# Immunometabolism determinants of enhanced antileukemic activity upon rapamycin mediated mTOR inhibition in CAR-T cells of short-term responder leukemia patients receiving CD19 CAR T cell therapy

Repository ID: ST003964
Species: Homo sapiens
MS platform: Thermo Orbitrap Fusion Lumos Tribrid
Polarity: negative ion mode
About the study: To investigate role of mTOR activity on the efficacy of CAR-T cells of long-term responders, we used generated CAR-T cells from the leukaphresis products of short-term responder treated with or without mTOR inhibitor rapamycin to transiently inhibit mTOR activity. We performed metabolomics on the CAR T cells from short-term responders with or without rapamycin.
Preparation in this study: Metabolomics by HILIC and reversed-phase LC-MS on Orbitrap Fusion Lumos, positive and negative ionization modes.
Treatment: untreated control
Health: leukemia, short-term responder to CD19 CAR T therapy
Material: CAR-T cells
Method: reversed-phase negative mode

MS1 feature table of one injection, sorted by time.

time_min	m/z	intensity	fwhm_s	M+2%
1.79	336.939	7.5e4	5	-
1.79	400.019	7.4e4	5	-
1.79	519.081	7.3e4	6	-
1.79	187.973	7.2e4	3	-
1.79	184.955	7.0e4	5	-
1.79	323.904	6.9e4	5	-
1.79	178.917	6.9e4	5	-
1.79	653.096	6.9e4	5	-
1.80	487.973	4.2e5	6	-
1.80	409.054	3.6e5	5	-
1.80	439.984	3.2e5	5	-
1.80	111.009	2.0e5	5	-
1.80	256.972	2.0e5	7	-
1.80	412.073	2.0e5	5	-
1.80	276.983	1.3e5	7	-
1.80	456.996	1.3e5	5	-
1.80	279.908	1.1e5	6	-
1.80	277.967	1.0e5	5	-
1.80	383.859	9.7e4	6	-
1.80	241.940	7.7e4	7	-
1.80	511.056	7.2e4	5	-
1.80	282.927	7.2e4	5	-
1.81	285.014	4.1e5	7	-
1.81	438.885	1.6e5	8	-
1.81	289.968	1.5e5	6	-
1.81	461.966	1.4e5	5	-
1.81	545.932	8.5e4	5	-
1.81	288.938	7.9e4	7	-
1.82	289.937	2.3e5	7	-
1.82	431.036	1.0e5	5	-
1.82	351.921	8.5e4	6	-
1.83	506.872	7.9e4	8	-
1.83	429.937	6.9e4	8	-
1.84	231.885	2.1e5	16	-
1.85	353.002	1.6e5	7	-
1.86	361.949	6.5e5	8	-
1.86	331.020	3.9e5	5	-
1.86	151.026	3.0e5	5	-
1.86	497.925	9.1e4	10	-
1.86	233.882	7.6e4	15	-
1.87	212.911	6.0e5	10	-
1.87	114.286	7.3e4	9	-
1.87	111.706	7.2e4	11	-
1.88	152.978	3.1e5	9	-
1.88	210.963	2.7e5	8	-
1.88	264.934	9.5e4	8	-
1.88	505.880	8.6e4	7	-
1.89	154.974	2.9e5	9	-
1.89	232.944	9.6e4	10	-
1.89	334.911	8.1e4	7	-
1.89	316.874	8.0e4	7	-
1.90	643.851	5.5e5	6	-
1.90	575.863	4.0e5	5	-
1.90	478.922	3.9e5	7	-
1.90	180.973	3.6e5	11	-
1.90	674.849	3.5e5	5	-
1.90	382.940	2.5e5	7	-
1.90	371.901	2.3e5	8	-
1.90	343.906	2.0e5	8	-
1.90	565.834	1.6e5	7	-
1.90	396.891	1.6e5	7	-
1.90	656.886	1.5e5	5	-
1.90	333.839	1.5e5	11	-
1.90	683.844	1.5e5	6	-
1.90	394.891	1.4e5	7	-
1.90	410.935	1.3e5	7	-
1.90	378.919	1.3e5	7	-
1.90	547.868	1.2e5	5	-
1.90	170.944	1.2e5	9	-
1.90	335.836	1.1e5	10	-
1.90	266.924	1.1e5	10	-
1.90	692.791	1.0e5	5	-
1.90	536.879	9.8e4	5	-
1.90	537.878	9.5e4	5	-
1.90	505.897	8.8e4	7	-
1.90	532.866	8.3e4	7	-
1.90	326.903	8.1e4	7	-
1.90	400.904	7.9e4	7	-
1.90	697.924	7.7e4	6	-
1.90	810.823	7.6e4	4	-
1.90	541.870	7.6e4	5	-
1.90	427.864	7.0e4	7	-
1.91	439.888	6.7e5	8	-
1.91	258.916	1.1e5	12	-
1.91	498.916	9.9e4	5	-
1.91	514.893	7.6e4	7	-
1.91	226.968	7.1e4	8	-
1.92	112.994	4.1e5	3	-
1.92	303.914	3.2e5	10	-
1.92	355.838	2.1e5	8	-
1.92	275.918	1.9e5	11	-
1.92	828.766	1.3e5	5	-
1.92	293.885	1.1e5	10	-
1.92	711.839	8.9e4	5	-
1.92	309.880	8.6e4	20	-
1.92	238.858	8.2e4	10	-
1.92	257.858	7.7e4	7	-
1.93	361.872	2.4e5	7	-
1.93	271.832	1.8e5	10	-
1.94	520.910	4.8e5	7	-
1.94	309.901	3.9e5	10	-
1.94	283.856	3.5e5	8	-
1.94	333.877	2.1e5	8	-
1.94	362.941	1.5e5	6	-
1.94	349.848	1.4e5	7	-
1.94	279.818	9.7e4	10	-
1.94	335.874	7.8e4	8	-
1.95	285.853	2.0e5	10	-
1.95	265.890	7.4e4	8	-
1.95	255.861	6.9e4	8	-
1.98	366.893	1.2e5	5	-
1.99	264.010	2.1e5	5	-
1.99	368.890	8.6e4	5	-
1.99	408.933	7.9e4	6	-
2.00	340.945	1.6e5	6	-
2.00	376.999	1.3e5	6	-
2.00	235.968	1.2e5	6	-
2.00	346.070	1.2e5	6	-
2.00	398.981	1.1e5	6	-
2.00	264.926	1.1e5	7	-
2.00	337.019	9.1e4	5	-
2.00	257.078	8.8e4	5	-
2.00	129.032	7.4e4	5	-
2.01	272.958	5.7e5	6	-
2.01	247.994	4.1e5	6	-
2.01	227.960	3.6e5	6	-
2.01	252.900	3.4e5	5	-
2.01	262.929	2.9e5	6	-
2.01	267.953	2.6e5	6	-
2.01	226.012	2.5e5	6	-
2.01	254.897	2.4e5	5	-
2.01	309.990	1.8e5	4	-
2.01	348.888	1.3e5	5	-
2.01	246.935	8.5e4	5	-
2.01	257.993	8.1e4	6	-
2.01	345.966	8.0e4	5	-
2.01	377.977	7.9e4	4	-
2.01	322.940	7.5e4	7	-
2.01	228.968	7.2e4	6	-
2.01	164.012	7.1e4	5	-
2.01	244.963	7.1e4	6	-
2.01	286.882	7.1e4	5	-
2.01	389.886	7.1e4	6	-
2.02	292.871	3.8e5	5	10
2.02	217.931	1.7e5	6	-
2.02	298.906	1.0e5	6	-
2.02	253.908	8.1e4	6	-
2.02	350.885	7.6e4	5	-
2.02	281.974	7.2e4	6	-
2.02	300.903	7.1e4	5	-
2.05	180.067	4.3e5	5	-
2.05	248.054	2.2e5	6	-
2.05	238.025	1.0e5	5	-
2.07	115.004	1.0e5	5	-
2.08	125.873	4.5e5	10	-
2.08	127.870	2.9e5	10	-
2.08	219.846	2.9e5	13	-
2.08	566.051	1.7e5	18	-
2.08	118.927	1.7e5	37	-
2.08	236.929	1.5e5	18	-
2.08	146.923	1.0e5	25	-
2.08	587.030	9.8e4	20	-
2.08	275.880	9.6e4	9	-
2.08	243.062	9.0e4	5	-
2.08	190.905	7.8e4	11	-
2.08	209.927	7.4e4	16	-
2.08	607.078	2.3e5	19	-
2.08	173.926	1.3e5	9	-
2.08	132.868	8.5e4	191	-
2.08	189.870	7.8e4	8	-
2.10	190.929	5.0e5	19	-
2.10	664.057	2.8e5	7	15
2.10	655.109	2.5e5	7	12
2.10	221.843	1.8e5	12	-
2.10	163.897	1.6e5	9	-
2.10	192.929	1.5e5	18	-
2.10	267.848	1.4e5	10	-
2.10	711.071	1.2e5	7	22
2.10	129.936	1.1e5	10	-
2.10	199.899	1.0e5	16	-
2.10	136.895	8.7e4	22	-
2.10	126.881	8.2e4	10	-
2.10	181.838	7.3e4	19	-
2.11	117.929	6.6e5	57	-
2.11	157.863	3.3e5	10	-
2.11	146.939	3.0e5	19	-
2.11	352.854	2.9e5	11	-
2.11	135.902	2.9e5	17	-
2.11	159.860	2.1e5	10	-
2.11	180.900	1.9e5	18	-
2.11	188.908	1.9e5	18	-
2.11	265.851	1.9e5	10	-
2.11	161.850	1.9e5	9	-
2.11	163.847	1.7e5	9	-
2.11	229.874	1.4e5	9	-
2.11	170.942	1.2e5	11	-
2.11	203.844	1.2e5	8	-
2.11	158.979	1.2e5	22	-
2.11	231.863	1.1e5	25	-
2.11	164.927	1.1e5	18	-
2.11	170.871	1.0e5	10	-
2.11	136.910	1.0e5	18	-
2.11	172.937	8.8e4	11	-
2.11	251.822	8.5e4	10	-
2.11	204.902	7.3e4	16	-
2.11	102.949	7.1e4	10	-
2.11	145.931	6.5e5	20	-
2.11	174.956	3.6e5	21	-
2.11	241.892	3.1e5	25	-
2.11	197.902	2.8e5	10	-
2.11	233.931	2.2e5	18	-
2.11	239.903	1.8e5	18	-
2.11	119.908	1.5e5	9	-
2.11	231.932	1.2e5	28	-
2.11	179.842	1.2e5	42	-
2.11	342.825	1.2e5	8	-
2.11	628.057	1.1e5	17	-
2.11	285.909	1.1e5	13	-
2.11	420.842	1.1e5	10	-
2.11	187.874	9.8e4	9	-
2.11	197.940	9.5e4	18	-
2.11	700.034	9.4e4	6	39
2.11	200.933	7.5e4	14	-
2.11	172.868	7.4e4	10	-
2.11	213.873	7.3e4	9	-
2.12	261.851	2.3e5	18	-
2.12	219.863	1.3e5	9	-
2.12	177.845	1.1e5	38	-
2.12	307.856	9.7e4	9	-
2.12	223.902	7.1e4	11	-
2.13	196.941	1.1e5	11	-
2.13	101.941	7.9e4	10	-
2.13	199.936	7.1e4	13	-
2.16	259.816	2.5e5	15	-
2.17	211.014	3.5e5	11	-
2.18	179.003	6.8e5	10	34
2.18	255.938	6.0e5	11	31
2.18	200.985	1.9e5	11	-
2.18	333.955	1.1e5	11	-
2.18	382.895	1.1e5	5	-
2.19	262.985	1.3e5	10	-
2.19	263.972	1.1e5	9	-
2.19	261.973	8.7e4	8	-
2.19	411.925	7.9e4	8	-
2.19	431.983	7.5e4	4	-
2.20	291.892	2.7e5	8	-
2.20	237.972	1.8e5	9	-
2.20	363.995	1.8e5	8	-
2.20	143.026	1.3e5	10	-
2.20	176.979	1.0e5	9	-
2.20	212.941	7.4e4	8	-
2.21	309.042	4.5e5	7	-
2.21	249.903	2.4e5	8	-
2.21	271.933	2.1e5	9	-
2.21	218.948	1.9e5	9	-
2.21	243.914	1.4e5	9	-
2.21	391.990	1.1e5	8	-
2.21	386.986	1.1e5	7	-
2.21	307.910	9.6e4	9	-
2.22	241.003	7.2e5	8	-
2.22	297.015	6.5e5	5	44
2.22	260.962	5.9e5	8	-
2.22	210.940	4.4e5	9	-
2.22	318.998	3.7e5	6	60
2.22	219.021	2.7e5	7	-
2.22	415.967	1.9e5	7	-
2.22	155.866	1.9e5	18	-
2.22	301.011	1.3e5	5	-
2.22	272.941	9.7e4	6	-
2.22	519.982	9.7e4	7	-
2.22	322.994	9.6e4	6	-
2.22	479.987	9.1e4	5	-
2.22	212.937	8.6e4	9	-
2.23	239.944	7.4e5	7	32
2.23	331.985	7.1e5	6	30
2.23	462.024	5.9e5	6	-
2.23	305.024	5.8e5	5	7
2.23	102.028	4.6e5	6	-
2.23	353.967	4.5e5	7	31
2.23	203.967	3.7e5	8	-
2.23	409.112	3.6e5	6	-
2.23	264.072	3.4e5	6	-
2.23	327.006	3.4e5	6	10
2.23	279.891	3.1e5	7	-
2.23	294.013	2.8e5	6	-
2.23	240.994	2.5e5	8	-
2.23	403.095	2.1e5	5	-
2.23	281.052	1.8e5	6	-
2.23	323.037	1.5e5	7	-
2.23	339.079	1.5e5	7	-
2.23	271.923	1.4e5	8	-
2.23	315.950	1.4e5	11	-
2.23	615.005	1.1e5	5	-
2.23	421.068	1.1e5	5	-
2.23	385.037	1.0e5	7	-
2.23	471.979	9.4e4	5	-
2.23	593.023	9.3e4	5	-
2.23	471.039	8.4e4	6	-
2.23	506.948	7.8e4	5	-
2.23	202.978	7.7e4	7	-
2.23	304.028	7.7e4	5	-
2.23	370.008	7.7e4	7	-
2.23	298.012	7.2e4	6	-
2.23	516.976	7.2e4	5	-
2.23	283.876	7.2e4	8	-
2.24	153.869	2.5e5	19	-
2.24	303.026	1.7e5	7	-
2.24	295.002	1.6e5	6	-
2.24	267.054	1.0e5	6	-
2.25	201.802	5.0e5	27	-
2.25	193.816	2.1e5	28	-
2.25	281.043	1.8e5	6	-
2.25	196.811	9.2e4	27	-
2.25	220.945	8.2e4	9	-
2.25	412.935	7.8e4	8	-
2.25	327.869	7.5e4	9	-
2.26	228.977	5.1e5	9	-
2.26	320.063	3.7e5	9	-
2.26	114.934	2.4e5	58	-
2.26	119.032	2.3e5	5	-
2.26	302.052	1.8e5	7	-
2.26	280.880	1.1e5	7	-
2.26	342.045	1.1e5	8	-
2.26	118.026	8.9e4	4	-
2.26	282.877	8.5e4	7	-
2.27	261.053	3.3e5	4	-
2.27	291.983	1.7e5	5	-
2.27	204.997	1.4e5	10	-
2.27	266.970	1.3e5	9	-
2.27	305.921	1.3e5	11	-
2.28	277.861	1.6e5	4	-
2.28	279.858	1.4e5	4	-
2.29	241.883	1.4e5	48	-
2.30	341.133	9.7e4	6	-
2.30	261.942	8.6e4	4	-
2.34	241.892	2.4e5	73	-
2.35	163.847	1.4e5	48	-
2.35	203.844	1.1e5	40	-
2.35	199.899	8.4e4	73	-
2.36	209.834	5.6e5	45	-
2.36	219.846	2.6e5	86	-
2.36	197.902	2.4e5	72	-
2.36	161.850	1.5e5	50	-
2.37	342.825	8.7e4	62	-
2.39	217.866	7.2e5	61	-
2.39	164.957	2.2e5	122	-
2.39	119.908	1.2e5	45	-
2.39	172.868	7.7e4	172	-
2.40	127.870	2.6e5	48	-
2.40	100.934	2.0e5	64	-
2.40	163.897	1.5e5	45	-
2.40	122.894	7.6e4	35	-
2.41	125.873	3.9e5	56	-
2.41	115.921	3.1e5	53	-
2.41	157.863	3.0e5	34	-
2.41	144.923	2.6e5	74	-
2.41	159.860	1.8e5	40	-
2.41	221.843	1.7e5	68	-
2.41	136.910	9.0e4	172	-
2.41	126.881	7.7e4	172	-
2.41	213.873	7.7e4	39	-
2.42	284.026	1.5e5	6	-
2.42	275.010	1.4e5	6	-
2.42	276.018	1.3e5	6	-
2.42	132.923	1.2e5	43	-
2.42	174.887	9.2e4	36	-
2.42	162.894	9.2e4	306	-
2.43	773.198	1.4e5	8	15
2.43	154.928	1.2e5	41	-
2.43	135.902	2.4e5	62	-
2.44	173.926	1.5e5	105	-
2.44	164.927	1.0e5	176	-
2.44	665.184	8.9e4	9	-
2.44	137.899	7.6e4	54	-
2.45	219.863	1.2e5	61	-
2.46	145.931	6.9e5	147	-
2.46	101.941	8.6e4	176	-
2.46	187.874	8.5e4	44	-
2.47	265.851	1.8e5	100	-
2.48	267.848	1.2e5	92	-
2.49	260.023	8.5e4	7	-
2.49	205.936	7.1e4	172	-
2.50	261.851	2.1e5	63	-
2.50	188.908	1.7e5	172	-
2.50	180.900	1.7e5	172	-
2.50	229.874	1.6e5	169	-
2.50	146.923	1.0e5	173	-
2.51	352.854	3.1e5	154	-
2.51	275.880	1.1e5	169	-
2.51	130.051	1.0e5	6	-
2.54	236.929	1.6e5	173	-
2.54	192.929	1.4e5	173	-
2.54	190.905	7.1e4	172	-
2.64	170.871	1.1e5	173	-
2.65	284.025	1.9e5	6	9
2.65	276.017	1.8e5	5	31
2.65	275.010	1.4e5	6	-
2.65	130.087	7.4e4	5	-
2.65	321.016	7.0e4	5	-
2.66	129.936	1.3e5	96	-
